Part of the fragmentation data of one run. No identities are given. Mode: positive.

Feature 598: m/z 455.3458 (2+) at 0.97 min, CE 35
133.086 14
165.611 12
173.459 100
173.467 13
206.195 14
252.145 12
259.222 13
283.174 14
504.020 15
780.133 13

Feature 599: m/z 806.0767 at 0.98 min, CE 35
89.059 79
133.085 82
196.216 71
200.042 78
267.313 100
297.222 86
398.794 89
452.416 87
581.753 98
608.110 92

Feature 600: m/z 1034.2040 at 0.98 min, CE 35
143.083 83
152.946 69
171.047 73
224.141 86
298.843 91
370.693 92
559.541 100
604.813 95
849.811 87

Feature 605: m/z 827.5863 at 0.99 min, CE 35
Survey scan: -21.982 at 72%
129.102 71
159.136 64
188.831 70
199.852 80
307.873 92
377.994 77
474.419 72
528.496 74
749.155 100
774.399 94

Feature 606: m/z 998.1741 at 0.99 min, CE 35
281.302 91
359.926 90
368.394 100
400.194 87
616.844 93

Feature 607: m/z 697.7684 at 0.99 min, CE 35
89.060 100
133.086 65
177.112 58
197.981 58
351.833 66

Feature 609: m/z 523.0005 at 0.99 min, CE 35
73.028 42
89.060 100
133.085 67
147.179 44
245.785 44
251.129 46
307.852 41
440.397 43

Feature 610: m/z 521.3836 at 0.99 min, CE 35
89.060 100
92.032 41
131.955 36
133.085 64
262.329 44
266.027 39
269.762 46
296.943 44
326.183 42
489.142 39

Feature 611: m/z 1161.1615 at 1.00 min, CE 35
200.964 86
287.964 86
310.143 73
468.871 87
496.319 92
577.919 91
924.059 85
966.644 93
1110.587 99
1156.677 100

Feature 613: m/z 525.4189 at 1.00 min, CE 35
89.059 100
133.086 59
164.920 42
165.142 32
211.034 38
242.221 36
243.725 35
256.876 36
306.851 40
497.800 36

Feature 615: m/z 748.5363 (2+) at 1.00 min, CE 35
173.454 13
173.463 100
294.555 9
499.274 9
593.991 9
750.517 10
812.742 9
1063.312 9
1418.965 9
1474.572 9

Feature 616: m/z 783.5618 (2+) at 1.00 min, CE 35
173.461 100
217.766 7
277.162 8
443.391 8
608.020 8
993.965 9
999.750 8
1318.759 9
1521.065 10
1522.060 10

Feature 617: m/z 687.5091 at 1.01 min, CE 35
89.059 100
103.075 33
110.845 29
122.103 29
160.852 27
177.112 36
423.748 28
481.821 28
542.644 35

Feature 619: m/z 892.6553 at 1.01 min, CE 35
133.085 64
192.046 62
243.865 63
281.117 71
331.103 69
349.106 62
374.718 63
410.859 70
695.312 79
892.652 100

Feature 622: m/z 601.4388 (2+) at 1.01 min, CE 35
133.086 22
154.277 7
173.460 100
177.112 12
193.857 7
202.887 7
244.155 10
262.923 9
302.557 8
331.079 8

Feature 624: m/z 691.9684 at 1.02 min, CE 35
89.059 100
106.898 48
120.030 49
133.085 66
285.170 47
292.901 47
339.184 51
557.563 58
600.000 49
675.490 49

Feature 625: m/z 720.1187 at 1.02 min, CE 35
89.060 100
101.984 49
119.997 55
133.086 72
193.861 50
300.801 57
396.126 49
400.041 53
584.072 54
665.003 53

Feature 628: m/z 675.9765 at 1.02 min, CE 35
89.059 100
124.093 36
133.086 51
165.200 37
172.192 37
172.916 39
190.891 41
461.732 37
493.338 37
579.798 40

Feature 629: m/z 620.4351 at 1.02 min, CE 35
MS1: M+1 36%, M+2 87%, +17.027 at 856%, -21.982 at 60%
89.060 24
121.064 17
133.086 20
233.189 14
277.216 13
491.283 14
603.410 26
620.440 100

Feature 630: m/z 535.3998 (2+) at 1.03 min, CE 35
133.086 27
168.980 14
173.454 24
173.464 100
177.112 14
283.566 14
372.431 16
479.869 15
674.248 14
685.779 14

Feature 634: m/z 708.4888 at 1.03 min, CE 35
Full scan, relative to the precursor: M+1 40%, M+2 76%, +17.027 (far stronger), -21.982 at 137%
89.060 31
133.087 33
383.144 40
439.207 50
495.269 100
500.771 16
551.331 43
607.396 51
663.459 76
708.498 67

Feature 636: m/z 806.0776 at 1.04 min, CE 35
89.059 100
98.021 37
133.085 56
159.967 42
237.754 57
292.365 53
368.204 62

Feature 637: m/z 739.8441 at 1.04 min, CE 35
83.023 29
89.059 100
133.085 85
151.954 34
157.968 36
161.841 38
197.132 44
223.893 45
246.804 44
393.854 50

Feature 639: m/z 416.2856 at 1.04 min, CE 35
68.984 51
79.036 58
133.086 56
137.039 65
142.957 52
164.920 100
239.840 48

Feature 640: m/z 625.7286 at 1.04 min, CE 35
89.059 87
123.871 81
367.662 81
423.109 94
564.814 100

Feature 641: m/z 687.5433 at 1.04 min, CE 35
89.059 100
133.085 75
169.037 55
206.216 56
424.176 50

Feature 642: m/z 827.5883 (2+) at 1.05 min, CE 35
173.457 100
173.467 40
223.525 11
243.783 11
715.837 12
778.655 12
823.167 11
904.913 12
1408.720 11
1609.107 13

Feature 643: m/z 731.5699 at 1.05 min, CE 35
89.060 100
103.082 45
133.086 96
192.199 40
243.896 42
252.139 48
320.972 42
379.322 43
381.705 45
731.571 76

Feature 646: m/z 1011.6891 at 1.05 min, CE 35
109.953 50
173.798 67
194.778 73
238.191 69
296.000 100
331.736 91
346.812 88

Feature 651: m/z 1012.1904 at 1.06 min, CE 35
159.068 73
188.146 67
197.880 73
198.178 69
223.812 69
327.224 66
469.334 79
552.138 79
596.706 100
699.178 72

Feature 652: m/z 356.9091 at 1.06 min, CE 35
61.919 38
69.966 41
75.059 38
80.113 43
89.886 41
90.976 100
119.021 39
131.017 45
220.934 85
328.392 48

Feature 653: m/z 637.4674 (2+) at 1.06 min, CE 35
133.085 19
173.458 100
177.112 12
346.012 10
405.659 11
542.457 10
579.240 11
1095.128 11
1161.612 10
1207.879 10

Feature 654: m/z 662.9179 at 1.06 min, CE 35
177.112 37
189.085 31
327.076 43
350.955 35
383.140 52
439.202 45
460.441 31
469.081 31
495.265 100
551.328 45

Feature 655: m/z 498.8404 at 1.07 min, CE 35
89.059 100
133.085 62
164.920 93
177.112 36
178.916 30
222.972 29
294.878 82
362.866 76
429.333 28
453.975 34

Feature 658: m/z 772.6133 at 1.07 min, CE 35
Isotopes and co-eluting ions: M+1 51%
89.059 100
121.982 61
143.044 65
177.824 76
241.216 99
449.797 89
556.926 92
635.644 89

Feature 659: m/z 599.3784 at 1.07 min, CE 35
89.059 94
104.883 75
133.086 79
164.920 66
172.220 79
177.111 100
242.218 95
248.282 65
359.135 71
532.807 74

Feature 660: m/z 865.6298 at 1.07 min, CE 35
121.114 19
133.086 68
142.860 26
177.112 44
290.792 38
300.066 28
305.004 27
474.432 34
754.542 37
865.624 100

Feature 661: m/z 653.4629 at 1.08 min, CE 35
85.942 43
89.059 100
133.086 68
230.236 49
231.841 47
436.976 55
571.334 55

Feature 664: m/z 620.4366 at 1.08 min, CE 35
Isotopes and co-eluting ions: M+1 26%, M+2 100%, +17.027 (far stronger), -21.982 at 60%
81.927 14
87.044 16
89.059 36
133.086 35
233.189 19
277.216 43
471.893 13
489.582 14
603.409 50
620.440 100

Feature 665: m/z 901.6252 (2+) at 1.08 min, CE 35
173.457 100
173.467 37
253.828 12
365.416 15
612.939 13
903.142 15
928.819 16
1305.740 15
1562.924 14
1622.171 14

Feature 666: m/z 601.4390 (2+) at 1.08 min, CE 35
133.086 18
168.376 6
173.462 100
177.112 9
280.999 7
391.723 6
417.257 11
696.208 7
792.505 6
878.411 7

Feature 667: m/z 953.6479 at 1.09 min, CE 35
106.945 51
141.887 74
156.884 75
271.844 88
281.829 86
411.114 88
534.050 100
541.373 95
547.248 97

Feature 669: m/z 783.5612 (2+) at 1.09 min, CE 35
133.086 16
172.317 10
173.461 100
187.126 9
274.192 11
342.532 10
1001.029 10
1179.817 15
1267.288 12
1522.044 16

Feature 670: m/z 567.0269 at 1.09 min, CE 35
89.059 100
113.066 43
155.126 43
164.920 49
171.837 47
174.086 41
263.224 42
294.878 74
354.240 40
480.028 40

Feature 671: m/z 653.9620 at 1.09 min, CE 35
79.878 47
89.059 100
166.205 51
217.101 54
220.801 43
223.812 50
539.865 57
593.860 50
635.316 57

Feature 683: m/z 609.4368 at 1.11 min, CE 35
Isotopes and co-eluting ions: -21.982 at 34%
105.135 62
120.905 75
148.910 63
168.087 65
168.096 100
188.895 76
349.874 76
405.191 77
414.083 72
461.110 75

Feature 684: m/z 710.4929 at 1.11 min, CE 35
87.044 38
89.060 100
118.107 32
133.087 81
253.764 27
266.760 27
282.769 32
667.198 32

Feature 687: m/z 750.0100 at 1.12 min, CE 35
89.059 59
98.892 44
104.888 43
134.943 64
141.040 67
142.110 63
281.118 83
388.072 100
444.279 87
483.418 90

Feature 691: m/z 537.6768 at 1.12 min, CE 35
73.028 84
85.021 53
89.059 100
139.085 44
145.000 47
150.028 55
210.956 50
218.054 60
417.832 51

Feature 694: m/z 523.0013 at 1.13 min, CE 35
89.059 100
97.113 64
175.901 68
196.895 63
213.226 71
314.134 77
390.295 74
412.230 77

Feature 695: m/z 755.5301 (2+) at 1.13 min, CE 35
173.460 100
188.177 11
196.436 10
233.472 10
335.885 10
389.142 11
406.834 11
446.077 11
635.100 12
887.799 12

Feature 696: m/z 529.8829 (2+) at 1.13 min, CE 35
133.086 10
173.461 100
185.327 6
205.959 6
211.722 5
229.463 6
362.683 6
371.450 6
798.804 7
854.823 7

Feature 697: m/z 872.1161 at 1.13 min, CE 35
99.136 56
127.919 62
177.201 79
190.184 82
721.013 100

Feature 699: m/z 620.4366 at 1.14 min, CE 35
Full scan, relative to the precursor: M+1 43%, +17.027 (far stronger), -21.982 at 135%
89.059 41
126.141 15
133.086 42
233.190 19
277.216 23
354.438 15
444.142 16
523.808 16
603.409 52
620.440 100

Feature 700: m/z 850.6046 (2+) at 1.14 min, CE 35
173.456 100
173.466 93
280.403 16
315.559 15
343.462 18
345.668 16
488.187 22
850.615 25
1336.234 18
1399.458 20

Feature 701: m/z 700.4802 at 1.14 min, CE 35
89.060 100
133.086 41
145.925 16
147.141 16
192.960 17
341.765 17
463.545 18
608.445 19
628.350 19
695.054 21

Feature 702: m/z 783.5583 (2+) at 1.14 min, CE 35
173.456 77
173.465 100
221.589 15
316.683 14
512.430 15
674.633 16
683.495 15
770.567 16
821.999 16
1145.339 14

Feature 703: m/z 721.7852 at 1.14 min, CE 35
86.334 25
147.345 39
147.354 86
147.365 76
147.375 33
173.456 60
173.465 100
179.117 27
367.623 27
441.404 26

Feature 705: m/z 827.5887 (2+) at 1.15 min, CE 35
173.461 100
187.672 7
232.322 7
683.078 7
737.160 7
746.606 8
1118.843 8
1582.545 8
1604.118 7
1609.125 7

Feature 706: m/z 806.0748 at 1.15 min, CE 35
88.950 28
89.060 59
111.954 35
133.086 100
162.093 41
172.026 47
177.112 58
239.774 57
591.217 71
668.452 66

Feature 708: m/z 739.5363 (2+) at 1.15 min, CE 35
127.794 8
173.455 25
173.464 100
189.906 13
214.863 12
272.356 14
407.227 14
510.695 15
790.008 14
1014.583 16

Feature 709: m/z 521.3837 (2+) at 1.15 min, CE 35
147.332 15
147.341 15
147.350 26
147.360 44
147.369 21
147.379 15
173.460 100
639.773 15
692.604 16
850.931 15

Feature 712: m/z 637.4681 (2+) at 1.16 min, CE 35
173.456 87
173.465 100
178.334 18
299.837 19
310.664 19
399.505 19
422.222 19
622.538 21
729.953 19
965.560 20

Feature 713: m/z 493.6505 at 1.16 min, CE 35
89.059 100
133.085 81
153.866 58
182.049 49
213.210 61
289.325 55
334.006 56
444.299 59
471.410 54
478.894 57

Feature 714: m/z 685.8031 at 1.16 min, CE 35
89.059 100
94.881 43
133.086 41
167.981 46
279.217 47
305.038 40
567.373 41

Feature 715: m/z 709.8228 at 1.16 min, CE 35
89.060 50
133.086 31
177.113 23
439.205 26
440.210 26
495.270 34
496.273 100
552.336 33
608.398 30
664.462 60

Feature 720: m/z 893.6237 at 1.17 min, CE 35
212.891 79
256.754 76
278.289 82
290.874 75
291.285 78
313.973 77
356.197 76
418.832 89
596.754 87
634.945 100

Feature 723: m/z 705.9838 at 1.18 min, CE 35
88.036 61
89.060 100
104.906 58
133.087 81
275.069 59
312.854 63
329.126 62
390.781 64
391.445 57
532.475 54

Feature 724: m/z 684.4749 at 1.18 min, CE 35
89.059 100
133.085 61
136.925 37
152.043 35
229.234 35
436.529 37
461.737 36
465.169 37
667.538 51
677.927 38

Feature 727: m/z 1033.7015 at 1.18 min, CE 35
119.846 64
349.962 86
460.127 100
464.385 87
669.258 89

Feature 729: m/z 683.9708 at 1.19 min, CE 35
89.060 82
133.086 100
270.763 72
413.387 66

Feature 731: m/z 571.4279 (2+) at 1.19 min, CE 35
133.086 39
173.462 100
177.112 16
368.823 19
371.228 12
372.232 12
387.248 10
555.433 15
573.361 11
745.885 10

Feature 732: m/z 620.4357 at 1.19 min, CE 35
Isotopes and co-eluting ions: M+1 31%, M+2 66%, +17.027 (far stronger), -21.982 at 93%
89.059 36
133.086 28
133.101 12
147.080 13
194.247 12
233.190 14
491.288 17
512.995 12
603.407 22
620.439 100

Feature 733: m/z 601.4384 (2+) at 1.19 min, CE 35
133.085 75
134.089 28
147.343 35
147.353 61
147.363 63
147.372 30
173.457 100
173.466 70
177.111 43
971.013 28

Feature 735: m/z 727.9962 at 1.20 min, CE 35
88.092 49
89.060 100
133.086 62
186.238 47
243.082 46
248.740 48
386.971 55
444.402 60
461.896 53
461.941 50

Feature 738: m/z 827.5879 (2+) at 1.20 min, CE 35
173.456 79
173.465 100
220.856 22
299.843 22
501.738 21
509.064 21
831.448 23
848.759 22
935.157 27
1610.099 30

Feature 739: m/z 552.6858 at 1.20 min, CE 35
89.059 60
95.090 39
133.085 100
146.052 42
170.189 43
180.900 39
220.064 39

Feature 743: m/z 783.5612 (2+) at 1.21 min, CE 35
173.454 21
173.463 100
322.886 10
332.271 10
407.107 10
639.879 11
659.731 12
1390.256 11
1522.054 14
1531.370 11

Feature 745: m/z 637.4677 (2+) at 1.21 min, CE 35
133.085 30
147.338 26
147.348 29
147.357 60
147.369 22
147.378 25
173.455 38
173.464 100
387.332 24
926.148 22

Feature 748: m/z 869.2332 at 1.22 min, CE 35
190.815 85
390.176 90
509.899 100
831.378 94

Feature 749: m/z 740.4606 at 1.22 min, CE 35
89.051 42
89.059 73
102.115 53
104.883 42
147.137 67
164.920 70
521.145 100
618.736 100

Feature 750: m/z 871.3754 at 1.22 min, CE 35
103.896 67
138.979 68
158.032 77
209.841 98
528.972 98
690.079 100

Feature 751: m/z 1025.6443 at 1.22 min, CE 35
190.178 75
222.992 74
227.250 72
247.122 68
324.184 78
495.339 85
557.981 84
571.619 76
693.378 95
966.247 100

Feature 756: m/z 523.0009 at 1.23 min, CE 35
89.059 66
100.016 56
109.069 56
133.086 100
150.015 58
190.836 55
289.934 63
371.767 61
405.091 62
483.229 69

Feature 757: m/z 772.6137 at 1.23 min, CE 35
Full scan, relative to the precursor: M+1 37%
89.059 77
133.085 100
147.182 63
159.965 60
211.183 72
227.985 77
369.256 66
438.083 79
647.248 92
716.847 88

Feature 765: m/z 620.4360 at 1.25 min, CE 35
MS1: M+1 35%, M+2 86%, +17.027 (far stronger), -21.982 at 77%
89.059 29
133.086 25
177.851 14
233.251 13
266.246 14
277.216 25
529.112 16
603.408 35
620.440 100

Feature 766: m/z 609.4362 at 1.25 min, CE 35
132.926 87
133.085 91
157.891 80
175.070 74
273.206 91
498.890 100
593.744 83

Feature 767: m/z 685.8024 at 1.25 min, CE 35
89.059 100
110.011 46
118.840 37
131.070 40
133.086 74
226.875 38
238.209 36
408.448 35
428.046 36
526.621 39

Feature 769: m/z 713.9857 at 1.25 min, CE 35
89.060 100
133.087 79
162.157 60
211.238 57
245.206 62
471.415 60
560.694 65

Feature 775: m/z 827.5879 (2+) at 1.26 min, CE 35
147.346 18
147.355 45
147.365 34
147.375 20
153.000 18
173.463 100
465.516 20
585.940 20
1609.093 22
1610.107 19

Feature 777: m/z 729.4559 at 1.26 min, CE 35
86.938 19
89.060 100
104.877 18
133.087 54
177.113 26
221.139 28
271.260 23
475.944 24

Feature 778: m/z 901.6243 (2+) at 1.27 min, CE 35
173.454 25
173.464 100
388.103 9
486.856 9
522.543 8
540.454 8
683.276 8
803.469 8
815.552 9
1331.255 8

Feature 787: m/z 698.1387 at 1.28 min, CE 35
173.458 100
177.111 21
215.142 16
249.490 17
426.569 20
455.954 16
511.233 16
522.779 22
633.885 17
635.477 32

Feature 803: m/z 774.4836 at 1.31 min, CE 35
87.044 37
89.059 100
133.086 85
177.112 74
199.125 33
221.138 33
287.706 34
443.375 34
457.216 37
610.478 38

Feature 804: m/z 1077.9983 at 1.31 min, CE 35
173.456 97
173.466 100
175.103 16
239.114 16
551.804 16
631.493 17
700.737 20
725.691 19
892.287 20
1074.135 26

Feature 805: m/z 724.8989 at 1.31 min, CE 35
87.044 24
89.060 100
102.068 10
116.044 7
117.092 8
124.081 7
133.087 71
177.113 23
221.139 16
243.153 9

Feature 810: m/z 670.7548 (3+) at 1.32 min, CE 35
173.456 100
173.466 90
177.112 22
221.138 30
475.195 21
925.722 17
1090.949 17
1322.180 20
1369.405 20
1518.131 19

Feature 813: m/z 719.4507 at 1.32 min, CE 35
87.044 31
88.100 16
89.060 100
124.081 20
133.087 91
134.867 15
177.113 30
221.140 18
336.859 21
547.336 15

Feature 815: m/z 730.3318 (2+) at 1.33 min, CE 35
133.086 37
173.459 100
177.112 16
192.709 10
316.609 8
573.737 9
686.281 9
800.745 9
865.587 9
974.194 11

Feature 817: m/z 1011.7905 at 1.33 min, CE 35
133.086 92
263.808 81
265.017 83
271.133 76
321.651 90
322.369 81
336.153 78
422.041 94
689.136 85
818.932 100

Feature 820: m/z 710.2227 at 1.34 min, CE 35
87.044 47
89.060 100
102.068 15
133.087 87
162.980 12
164.922 12
177.113 35
221.139 23
334.780 15
423.056 12

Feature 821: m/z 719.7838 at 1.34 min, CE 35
87.044 43
89.060 100
113.852 14
123.144 16
133.087 82
177.113 44
199.126 14
221.139 22
543.882 13

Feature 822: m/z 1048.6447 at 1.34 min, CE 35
119.039 55
133.086 99
164.925 100
226.912 73
232.933 66
340.908 79
426.297 74
497.239 81
534.970 78
866.722 94

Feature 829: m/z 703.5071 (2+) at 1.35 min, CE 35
133.085 78
147.355 32
147.364 60
147.383 25
173.457 100
173.466 36
177.112 38
705.512 42
862.850 26
1009.889 25

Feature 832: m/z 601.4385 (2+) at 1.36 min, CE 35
133.086 20
173.454 15
173.463 100
177.112 19
221.430 10
307.918 10
529.305 10
536.096 11
595.488 10
1013.391 12

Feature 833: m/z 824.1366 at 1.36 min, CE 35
89.060 90
133.086 89
296.004 83
325.133 79
326.938 92
373.734 81
486.219 100
571.475 94
588.177 84
722.693 94

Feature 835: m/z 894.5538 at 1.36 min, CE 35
94.105 28
133.086 88
134.107 46
170.166 49
177.111 100
182.104 49
262.322 56
458.178 54
890.654 65

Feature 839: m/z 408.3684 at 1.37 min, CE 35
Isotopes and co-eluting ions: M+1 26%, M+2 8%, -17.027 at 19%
83.040 45
89.059 56
120.989 51
176.975 51
184.818 54
195.123 100
196.125 64
379.716 54

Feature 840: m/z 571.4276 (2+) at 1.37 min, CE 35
133.086 75
164.920 20
173.456 100
173.465 98
177.112 29
232.908 19
368.824 25
373.234 21
555.438 35
573.364 22

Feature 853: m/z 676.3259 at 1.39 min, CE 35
173.457 100
173.466 51
177.112 46
199.125 27
443.858 24
657.494 25
670.076 26
671.115 34
674.085 26
674.543 30

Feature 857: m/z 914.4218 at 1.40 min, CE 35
100.903 34
133.086 100
200.249 50
222.074 50
242.741 63
265.890 63
454.093 62
487.081 52
597.358 64
684.632 60

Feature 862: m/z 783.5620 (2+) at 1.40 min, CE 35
133.086 10
173.461 100
211.066 7
249.164 8
327.484 7
391.685 7
436.778 7
438.404 8
902.463 8
1463.117 8

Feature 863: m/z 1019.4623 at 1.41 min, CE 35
133.085 89
152.818 84
175.029 82
210.238 89
585.049 100
805.775 100
931.620 99

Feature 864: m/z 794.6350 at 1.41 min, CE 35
89.059 64
90.115 45
98.063 54
133.086 73
173.903 68
190.203 74
242.808 78
505.072 100

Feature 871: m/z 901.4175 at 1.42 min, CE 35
133.085 100
177.112 60
180.868 28
186.901 29
199.125 35
214.179 29
226.792 31
250.942 26
264.812 30
519.221 33

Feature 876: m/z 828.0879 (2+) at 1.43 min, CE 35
173.460 100
260.882 13
271.764 11
425.224 11
481.207 11
741.227 11
759.732 12
792.002 12
1333.891 14
1646.070 11

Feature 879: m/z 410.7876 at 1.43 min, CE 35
72.026 81
106.082 100
126.162 80
128.981 100
247.099 82
281.991 92
284.798 87
402.658 83

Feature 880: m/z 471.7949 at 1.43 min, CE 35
116.134 87
130.943 88
334.347 99
467.762 100

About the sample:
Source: Homo sapiens
MS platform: Obitrap ID-X Tribrid
This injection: decomposition stage: Skeletonised; material: tibial bone; method: reversed-phase C18, positive ESI, lipidomics; time: 219 days post-mortem; clinical group: deceased body donor
Study: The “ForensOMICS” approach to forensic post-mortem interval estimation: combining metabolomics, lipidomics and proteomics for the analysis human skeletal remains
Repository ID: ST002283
